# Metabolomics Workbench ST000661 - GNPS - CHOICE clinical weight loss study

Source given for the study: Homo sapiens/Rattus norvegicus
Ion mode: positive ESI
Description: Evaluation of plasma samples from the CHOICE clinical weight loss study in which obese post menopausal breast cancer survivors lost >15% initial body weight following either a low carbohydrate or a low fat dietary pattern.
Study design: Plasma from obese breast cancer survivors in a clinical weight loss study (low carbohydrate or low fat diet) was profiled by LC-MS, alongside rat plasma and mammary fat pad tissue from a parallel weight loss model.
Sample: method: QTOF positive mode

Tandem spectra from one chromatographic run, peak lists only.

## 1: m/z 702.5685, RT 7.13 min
strong (>30%): 339.2903 364.2616
medium (5-30%): 313.2739 390.2773 462.2955 561.5249
weak (<5%): 266.2851 279.2666 311.2585 700.3046

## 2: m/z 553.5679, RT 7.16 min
strong (>30%): 264.2686 265.2719 535.5271
medium (5-30%): 283.2833 517.5153
weak (<5%): 252.2699 253.2726 282.2798 505.5167

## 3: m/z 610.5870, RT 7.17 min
strong (>30%): 575.4980 593.5172 610.5896
medium (5-30%): 59.0646 312.2599 312.2717 313.2637 338.2755 339.2821 592.5850

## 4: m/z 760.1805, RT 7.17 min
strong (>30%): 184.0736
weak (<5%): 86.0984 124.9997 185.0781 741.6057 757.2171 757.2462

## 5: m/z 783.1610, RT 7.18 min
strong (>30%): 184.0747 385.2739 723.5462
medium (5-30%): 184.0892 307.2946 492.3485 762.5833

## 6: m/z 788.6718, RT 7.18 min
strong (>30%): 184.0741
medium (5-30%): 125.0004 786.1174
weak (<5%): 86.0987 185.0760 524.3712

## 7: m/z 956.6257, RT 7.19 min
strong (>30%): 762.5996
medium (5-30%): 184.0733 956.6313

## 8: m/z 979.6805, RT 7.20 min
strong (>30%): 785.6544 979.6849
medium (5-30%): 184.0721
weak (<5%): 767.6439 784.5939 785.5775

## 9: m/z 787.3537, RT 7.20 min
strong (>30%): 184.0732
medium (5-30%): 185.0759
weak (<5%): 125.0011 186.0823 768.6666 769.6603

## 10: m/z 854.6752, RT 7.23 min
strong (>30%): 184.0736 796.6237
medium (5-30%): 796.6708 839.6284
weak (<5%): 185.0762 839.6599

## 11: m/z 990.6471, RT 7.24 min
strong (>30%): 796.6203
medium (5-30%): 184.0756 990.6503

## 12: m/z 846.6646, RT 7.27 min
strong (>30%): 184.0734 788.6132

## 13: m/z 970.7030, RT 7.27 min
strong (>30%): 628.6011 952.7104 970.7155
medium (5-30%): 262.2499 264.2670 579.5309 610.5878 646.6167
weak (<5%): 184.0712 776.6297

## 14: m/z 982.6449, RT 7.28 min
strong (>30%): 788.6155
medium (5-30%): 184.0734 982.6450

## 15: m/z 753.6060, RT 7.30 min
strong (>30%): 361.2733 362.2763 392.2919 393.2955 612.5399
medium (5-30%): 294.3143 484.2787 485.2831 735.5470
weak (<5%): 295.3159

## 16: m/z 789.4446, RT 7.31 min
strong (>30%): 184.0735
medium (5-30%): 185.0766
weak (<5%): 125.0006 787.1094

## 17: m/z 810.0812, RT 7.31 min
strong (>30%): 184.0732 626.5756 750.5598
medium (5-30%): 616.1694 789.5986 807.6517
weak (<5%): 185.0704 750.5974 751.4962 751.5193

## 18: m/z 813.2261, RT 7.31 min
strong (>30%): 184.0737
medium (5-30%): 185.0764
weak (<5%): 86.0982 125.0008 794.6591 810.1255 811.6696 811.7162

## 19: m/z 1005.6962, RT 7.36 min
strong (>30%): 811.6694
medium (5-30%): 184.0736 811.5982 1005.6938
weak (<5%): 810.6034

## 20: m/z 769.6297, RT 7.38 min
strong (>30%): 610.5908 628.6030
medium (5-30%): 184.0731 262.2544 628.5391 708.5797 751.6060
weak (<5%): 342.3106 627.5489 710.5218

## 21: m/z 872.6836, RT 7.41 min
strong (>30%): 814.6277
medium (5-30%): 184.0737
weak (<5%): 813.5641

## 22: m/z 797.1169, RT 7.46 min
strong (>30%): 184.0733 603.0292 613.5663 655.5756 737.5583 797.1128
medium (5-30%): 147.0421 736.5447 737.5836 775.5884

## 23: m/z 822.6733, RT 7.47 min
strong (>30%): 184.0737 639.5894 763.5782
medium (5-30%): 638.5853 762.5823 820.0419

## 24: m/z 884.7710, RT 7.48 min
strong (>30%): 884.7618
medium (5-30%): 86.0989 184.0749 198.0895 813.6830 826.6690 826.7039
weak (<5%): 690.5059 824.6080 826.6208

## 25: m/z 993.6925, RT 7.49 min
strong (>30%): 799.6666 993.6977
medium (5-30%): 184.0741
weak (<5%): 781.6545

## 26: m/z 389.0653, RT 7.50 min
strong (>30%): 116.9685 195.0359
medium (5-30%): 371.0544
weak (<5%): 134.9789 152.9894 389.0652

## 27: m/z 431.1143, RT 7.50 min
strong (>30%): 195.0359 237.0829
medium (5-30%): 116.9676 431.1085
weak (<5%): 134.9799

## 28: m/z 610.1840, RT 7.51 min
strong (>30%): 355.0699 610.1835
medium (5-30%): 221.0839 266.9989 281.0503 400.9839
weak (<5%): 147.0658 326.9636 415.0363 577.1212

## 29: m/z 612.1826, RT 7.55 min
strong (>30%): 612.1819
medium (5-30%): 266.9996 281.0496 282.0568 355.0698 356.0696 357.0672 576.5071 610.2668
weak (<5%): 268.9919

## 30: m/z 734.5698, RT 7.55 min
strong (>30%): 593.5509 734.5683
medium (5-30%): 184.0722 369.3546
weak (<5%): 593.6086
